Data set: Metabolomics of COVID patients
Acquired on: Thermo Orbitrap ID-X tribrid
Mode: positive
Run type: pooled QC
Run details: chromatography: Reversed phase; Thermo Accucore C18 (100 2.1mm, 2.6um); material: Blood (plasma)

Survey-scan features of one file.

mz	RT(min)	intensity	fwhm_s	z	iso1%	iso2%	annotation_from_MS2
229.155	2.73	2.1e7	5	1	11	1	C11H21N2O3+
259.050	2.83	2.3e6	4	1	8	4	C8H11N4O4S+
154.050	2.87	2.2e6	5	1	7	-	C7H8NO3+
173.079	2.89	4.9e6	2	1	6	-
153.066	2.91	2.1e7	6	1	7	-	C7H8N2O2 [M+H]+
84.960	2.93	7.3e6	20	-	-	-
94.065	2.93	2.3e6	3	1	8	-	C6H8N+
209.092	2.94	2.6e7	5	1	9	1	Kynurenine, C10H12N2O3 [M+H]+
192.066	2.94	9.9e6	5	1	10	-
189.087	2.98	4.6e6	27	-	-	-	C7H13N2O4+
212.092	3.00	4.3e6	4	1	9	-
177.087	3.02	1.3e7	79	-	-	-	C6H13N2O4+
137.046	3.03	2.2e7	4	1	4	-
188.067	3.03	2.0e7	4	1	5	1
269.088	3.03	3.4e6	4	1	10	-
203.023	3.03	2.4e6	5	1	7	-
166.086	3.07	1.9e8	2	-	-	-
247.129	3.10	2.5e6	5	1	12	-
107.049	3.11	3.3e6	6	1	5	-
166.086	3.12	5.7e8	5	1	0	-
120.081	3.12	3.3e8	6	1	0	-	C8H10N+
167.090	3.12	5.8e7	5	1	3	-
121.084	3.12	2.9e7	6	1	4	-
103.054	3.12	2.0e7	6	1	8	-
131.049	3.12	1.1e7	4	1	8	-	C9H7O+
149.060	3.12	5.7e6	5	1	10	-
159.076	3.16	2.8e6	6	1	7	-	C6H11N2O3+
367.150	3.17	2.2e6	5	1	17	-	C17H23N2O7+
183.113	3.18	2.4e6	4	1	11	-
121.084	3.23	3.3e6	5	-	-	-
84.960	3.24	6.9e6	5	-	-	-
152.071	3.27	3.3e7	4	1	8	-	C8H10NO2+
100.076	3.28	3.8e6	2	-	-	-
328.103	3.30	5.4e6	6	1	14	1	Acetaminophen glucuronide, C14H17NO8 [M+H]+
152.071	3.31	3.1e7	5	1	8	-	C8H10NO2+
84.960	3.32	7.3e6	5	-	-	-
120.081	3.33	6.4e6	3	-	-	-
100.076	3.34	3.2e7	2	1	6	-
290.160	3.35	3.9e6	4	1	13	-
101.079	3.37	2.0e6	6	-	-	-
232.154	3.40	1.5e7	5	1	11	1	CAR 4:0, C11H21NO4 [M+H]+
328.139	3.40	4.6e6	6	1	14	1
84.960	3.43	7.8e6	14	-	-	-
100.076	3.45	7.7e7	2	1	11	-
100.076	3.50	2.0e8	4	-	-	-
122.058	3.50	4.5e6	8	1	5	-
100.076	3.52	2.1e8	5	1	6	-
100.076	3.60	7.3e7	3	-	-	-
240.102	3.61	2.1e6	5	1	16	-	C15H14NO2+
100.076	3.64	4.3e7	4	-	-	-
315.080	3.64	3.4e6	7	1	10	-	EDTA, C10H16N2O8 [M+Na]+
84.960	3.65	4.9e6	3	-	-	-
100.076	3.66	4.1e7	6	-	-	-
196.097	3.68	2.5e6	5	1	9	-
172.072	3.71	6.6e7	5	1	0	1	Metronidazole, C6H9N3O3 [M+H]+
173.075	3.71	4.3e6	5	1	2	-
128.046	3.71	2.9e6	5	1	3	-
170.118	3.71	2.1e6	5	1	12	-	C9H16NO2+
84.960	3.73	7.7e6	5	-	-	-
194.118	3.73	2.0e6	5	-	-	-	C11H16NO2+
271.075	3.74	8.3e6	4	1	10	4
100.076	3.76	2.0e7	9	-	-	-
146.118	3.77	2.0e6	9	1	7	-	C7H16NO2+
84.960	3.79	8.1e6	5	-	-	-
177.087	3.81	1.5e7	36	-	-	-	C6H13N2O4+
84.960	3.82	8.3e6	2	-	-	-
116.986	3.82	2.3e6	19	-	-	-
220.118	3.84	2.7e6	5	1	9	-	pantothenic acid, C9H17NO5 [M+H]+
217.105	3.85	3.4e6	2	-	-	-
241.070	3.88	9.6e7	5	2	21	-
242.068	3.88	8.6e6	5	2	16	-
481.132	3.88	5.0e6	4	1	19	9	C19H25N6O5S2+
217.105	3.89	1.2e7	4	1	8	1
195.123	3.89	5.7e6	5	1	8	-
231.084	3.91	3.4e6	5	1	9	9
203.023	3.93	6.2e6	3	1	5	-
219.134	3.96	6.5e6	5	1	8	-	C9H19N2O4+
173.092	3.97	4.1e6	6	1	6	-	C7H13N2O3+
152.071	4.04	6.1e7	4	1	0	-	C8H10NO2+
84.960	4.04	7.7e6	3	-	-	-
153.074	4.04	5.1e6	5	1	3	-
102.055	4.09	2.0e6	4	-	-	-
241.070	4.12	5.2e6	5	2	20	-
187.071	4.13	3.2e6	15	-	-	-	C7H11N2O4+
84.960	4.16	8.7e6	11	-	-	-
182.081	4.16	3.1e6	5	1	8	-
84.960	4.25	8.6e6	22	-	-	-
116.986	4.25	2.9e6	38	-	-	-
172.133	4.30	1.2e8	3	1	11	-
185.129	4.32	1.0e7	6	1	9	-	C9H17N2O2+
154.123	4.32	8.3e6	5	1	8	-	C9H16NO+
356.254	4.32	5.8e6	4	1	17	-	C18H34N3O4+
181.072	4.36	9.7e6	4	1	7	-	Theobromine, C7H8N4O2 [M+H]+
188.071	4.41	2.7e8	5	1	12	1
205.097	4.41	2.6e8	5	1	12	1
146.060	4.41	6.2e6	5	1	7	-	C9H8NO+
159.092	4.41	4.4e6	5	1	8	-	C10H11N2+
132.081	4.41	2.6e6	5	-	-	-
144.081	4.41	2.1e6	5	1	14	-	C10H10N+
118.065	4.42	2.3e6	5	1	10	-
170.118	4.45	1.0e7	4	1	9	-	C9H16NO2+
100.076	4.47	2.2e6	5	-	-	-
126.091	4.49	1.7e7	2	-	-	-	C7H12NO+
126.091	4.53	7.7e7	5	1	7	-	C7H12NO+
193.095	4.53	1.7e7	5	1	8	-
154.086	4.53	1.6e7	5	1	8	-
171.113	4.53	1.1e7	4	1	7	-
255.065	4.53	5.2e6	5	1	9	-
190.086	4.53	2.7e6	3	2	13	-
120.081	4.53	2.2e6	6	1	8	-
177.087	4.54	2.2e7	77	-	-	-	C6H13N2O4+
180.102	4.54	7.9e6	5	1	9	2
160.060	4.54	2.0e6	39	-	-	-	C6H10NO4+
246.170	4.56	9.2e6	6	1	11	-
100.076	4.57	2.1e6	6	-	-	-
102.055	4.60	2.1e6	8	-	-	-
84.960	4.67	8.7e6	11	-	-	-
102.055	4.68	2.0e6	5	-	-	-
261.131	4.69	1.2e7	5	1	10	1
239.149	4.69	8.0e6	5	1	10	-
440.228	4.69	4.7e6	5	1	23	4	C22H34NO8+
275.110	4.73	9.3e6	5	1	12	-
253.128	4.73	3.4e6	5	1	10	-
284.186	4.74	2.4e6	5	1	18	-
114.092	4.76	3.1e7	6	1	6	-	C6H12NO+
102.055	4.76	2.0e6	5	-	-	-
132.044	4.79	2.7e6	3	1	10	-
440.228	4.84	7.0e6	4	1	19	3	C22H34NO8+
261.144	4.84	4.6e6	5	1	11	-	gamma-Glutamylleucine, C11H20N2O5 [M+H]+
293.098	4.86	1.8e8	70	-	-	-	EDTA, C10H16N2O8 [M+H]+
84.960	4.89	8.2e6	3	-	-	-
188.071	4.89	2.7e6	5	1	11	-
247.144	4.90	2.6e7	5	1	14	1	Hypaphorine, C14H18N2O2 [M+H]+
84.960	4.96	7.9e6	3	-	-	-
181.072	4.97	1.3e7	4	1	7	-
293.098	5.02	1.9e8	9	1	11	-	EDTA, C10H16N2O8 [M+H]+
293.098	5.05	1.9e8	52	-	-	-	EDTA, C10H16N2O8 [M+H]+
84.960	5.07	8.2e6	3	-	-	-
280.155	5.07	4.0e6	5	1	17	-	Phenylacetyl-carnitine, C15H22NO4 [M]+
268.154	5.09	5.7e7	5	1	13	1
160.060	5.14	2.1e6	5	-	-	-	C6H10NO4+
295.102	5.16	2.5e6	126	-	-	-
116.986	5.17	3.3e6	15	-	-	-
217.097	5.18	2.3e6	5	1	14	-
102.055	5.18	1.9e6	7	-	-	-
84.960	5.19	9.7e6	22	-	-	-
187.071	5.19	4.2e6	165	-	-	-	C7H11N2O4+
177.087	5.20	1.6e7	110	-	-	-	C6H13N2O4+
235.180	5.22	3.4e6	6	1	16	-
105.034	5.25	2.3e6	2	-	-	-
180.066	5.26	3.0e6	2	-	-	-	C9H10NO3+
291.146	5.27	1.9e7	5	1	12	1
105.034	5.31	8.6e6	6	1	7	-
180.066	5.31	6.5e6	4	1	10	-	C9H10NO3+
160.060	5.31	2.1e6	4	-	-	-
189.087	5.32	7.0e6	271	-	-	-	C7H13N2O4+
283.175	5.37	5.6e6	5	1	12	-	Hexaethylene glycol, C12H26O7 [M+H]+
300.202	5.37	3.2e6	5	1	13	-
305.157	5.38	9.3e6	5	1	11	1
116.986	5.38	3.5e6	8	1	4	-
295.129	5.41	2.3e6	5	1	13	-
319.136	5.42	6.3e6	5	1	14	-
314.181	5.42	2.4e6	5	1	15	-
297.154	5.42	2.3e6	4	1	12	-
196.058	5.44	3.5e6	2	-	-	-
232.108	5.45	3.1e6	6	-	-	-	4-Formylaminoantipyrine, C12H13N3O2 [M+H]+
128.071	5.46	9.7e6	3	1	5	-	C6H10NO2+
174.076	5.46	2.8e6	5	1	7	-	C7H12NO4+
114.055	5.46	2.3e6	5	1	5	-	C5H8NO2+
318.191	5.48	3.8e6	5	1	17	-
235.093	5.52	1.1e8	320	1	9	-
84.960	5.52	8.7e6	3	-	-	-
287.100	5.52	2.4e6	6	1	20	-
265.118	5.53	4.0e7	6	1	13	1	Phenylacetylglutamine, C13H16N2O4 [M+H]+
130.050	5.55	2.2e6	7	1	6	-
246.124	5.57	9.2e6	6	1	13	-	4-Acetamidoantipyrine, C13H15N3O2 [M+H]+
243.120	5.59	2.5e7	5	1	9	1
333.116	5.59	4.9e6	6	1	13	2
328.160	5.59	2.2e6	7	-	-	-
84.960	5.69	8.9e6	4	-	-	-
212.118	5.69	6.2e6	6	1	14	-
172.097	5.69	3.1e6	4	1	10	-	Levetiracetam acid, C8H13NO3 [M+H]+
126.091	5.69	2.7e6	4	1	5	-
116.986	5.70	3.9e6	14	1	3	-
84.960	5.71	9.9e6	4	-	-	-
84.960	5.87	9.8e6	10	-	-	-
243.134	5.91	2.1e6	6	1	13	5	C11H19N2O4+
84.960	5.92	8.8e6	2	-	-	-
293.098	5.93	1.5e8	75	-	-	-	EDTA, C10H16N2O8 [M+H]+
84.960	5.93	1.0e7	3	-	-	-
349.183	5.96	1.1e7	5	1	14	1
344.228	5.96	7.4e6	5	1	14	2	C14H30O8 [M+NH4]+
327.201	5.96	5.4e6	5	1	16	3	C14H31O8+
363.163	6.01	5.8e6	5	1	16	2
358.207	6.01	3.4e6	5	1	14	-
84.960	6.04	9.5e6	3	-	-	-
84.960	6.07	1.0e7	4	-	-	-
195.088	6.08	1.4e7	5	1	8	-
264.196	6.12	8.5e6	5	1	15	1	Desvenlafaxine, C16H25NO2 [M+H]+
84.960	6.15	1.1e7	5	1	2	-
